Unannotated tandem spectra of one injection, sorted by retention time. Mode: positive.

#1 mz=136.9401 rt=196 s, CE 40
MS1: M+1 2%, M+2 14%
strong (>30%): 137.107 137.071 137.082 137.091

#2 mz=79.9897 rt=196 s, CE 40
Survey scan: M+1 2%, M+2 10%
strong (>30%): 51.337 66.385

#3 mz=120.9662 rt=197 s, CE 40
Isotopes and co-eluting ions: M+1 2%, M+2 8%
strong (>30%): 74.078 74.072 106.951

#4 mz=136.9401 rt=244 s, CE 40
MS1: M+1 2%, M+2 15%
strong (>30%): 126.068

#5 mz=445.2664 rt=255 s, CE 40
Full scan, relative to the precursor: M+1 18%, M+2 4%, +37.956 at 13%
strong (>30%): 59.061
weak (<5%): 89.060

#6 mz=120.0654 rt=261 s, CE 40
strong (>30%): 74.060 74.078 56.050 102.055
medium (5-30%): 120.069 73.060 72.081

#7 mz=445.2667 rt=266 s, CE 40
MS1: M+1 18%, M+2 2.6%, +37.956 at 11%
strong (>30%): 59.061
weak (<5%): 89.060

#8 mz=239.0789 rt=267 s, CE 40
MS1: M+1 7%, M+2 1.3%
strong (>30%): 59.061

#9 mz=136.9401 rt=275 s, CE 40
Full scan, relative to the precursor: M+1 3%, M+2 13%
strong (>30%): 72.636 78.534 69.172 74.379 79.845 54.928

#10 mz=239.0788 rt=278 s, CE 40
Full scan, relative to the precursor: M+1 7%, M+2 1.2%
strong (>30%): 59.061

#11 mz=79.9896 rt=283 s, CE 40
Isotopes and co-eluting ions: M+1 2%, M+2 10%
strong (>30%): 64.602 51.820 56.586 74.533 54.044

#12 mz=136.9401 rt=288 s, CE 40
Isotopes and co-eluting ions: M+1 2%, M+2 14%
strong (>30%): 57.894 106.018 130.914 63.074

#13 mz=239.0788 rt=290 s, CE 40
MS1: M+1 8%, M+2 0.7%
strong (>30%): 59.061
medium (5-30%): 89.059

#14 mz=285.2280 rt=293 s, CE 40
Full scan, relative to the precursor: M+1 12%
strong (>30%): 59.061

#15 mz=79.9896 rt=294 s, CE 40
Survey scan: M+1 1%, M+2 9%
strong (>30%): 76.829 66.297 74.040 70.865 51.558

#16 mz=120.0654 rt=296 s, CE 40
strong (>30%): 74.060 74.079 56.050 73.060
medium (5-30%): 91.070 84.946 66.005

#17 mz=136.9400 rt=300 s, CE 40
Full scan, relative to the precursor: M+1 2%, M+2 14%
strong (>30%): 75.546 51.766

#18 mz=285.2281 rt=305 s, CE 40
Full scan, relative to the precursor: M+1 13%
strong (>30%): 59.061

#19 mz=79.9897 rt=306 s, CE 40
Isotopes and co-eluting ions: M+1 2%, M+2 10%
strong (>30%): 58.552 67.194 72.731

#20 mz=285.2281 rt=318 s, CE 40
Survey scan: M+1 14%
strong (>30%): 59.061

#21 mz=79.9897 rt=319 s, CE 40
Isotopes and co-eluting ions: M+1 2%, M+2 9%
strong (>30%): 75.907 67.166 66.730 51.247

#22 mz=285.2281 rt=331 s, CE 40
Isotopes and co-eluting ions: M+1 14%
strong (>30%): 59.061

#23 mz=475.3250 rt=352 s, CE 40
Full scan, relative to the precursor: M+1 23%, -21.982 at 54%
strong (>30%): 475.325
weak (<5%): 457.313

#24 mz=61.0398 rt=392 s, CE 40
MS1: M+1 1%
strong (>30%): 61.040
weak (<5%): 57.777 51.469

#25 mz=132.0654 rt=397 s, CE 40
strong (>30%): 86.096
medium (5-30%): 69.070

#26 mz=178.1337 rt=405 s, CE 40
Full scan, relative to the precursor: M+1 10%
strong (>30%): 178.134
medium (5-30%): 137.046

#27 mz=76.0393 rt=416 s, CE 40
strong (>30%): 58.065

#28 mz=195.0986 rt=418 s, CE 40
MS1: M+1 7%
strong (>30%): 59.061
weak (<5%): 89.060 136.049 90.937

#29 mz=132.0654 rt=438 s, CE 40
strong (>30%): 86.096

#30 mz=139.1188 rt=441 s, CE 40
strong (>30%): 92.110

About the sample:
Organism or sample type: Mus musculus
Mass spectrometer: Thermo Q Exactive Orbitrap
Run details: material: tumor interstitial fluid (pancreatic ductal adenocarcinoma); genotype: myeloid Arg1 knockout (LysM-Cre; Arg1fl/fl); chromatography: HILIC; XBridge Amide (100 x 4.6mm,3.5um)
Title: HPLC-MS-MS analysis amino acid levels in PDAC IF samples upon arginase inhibition
Repository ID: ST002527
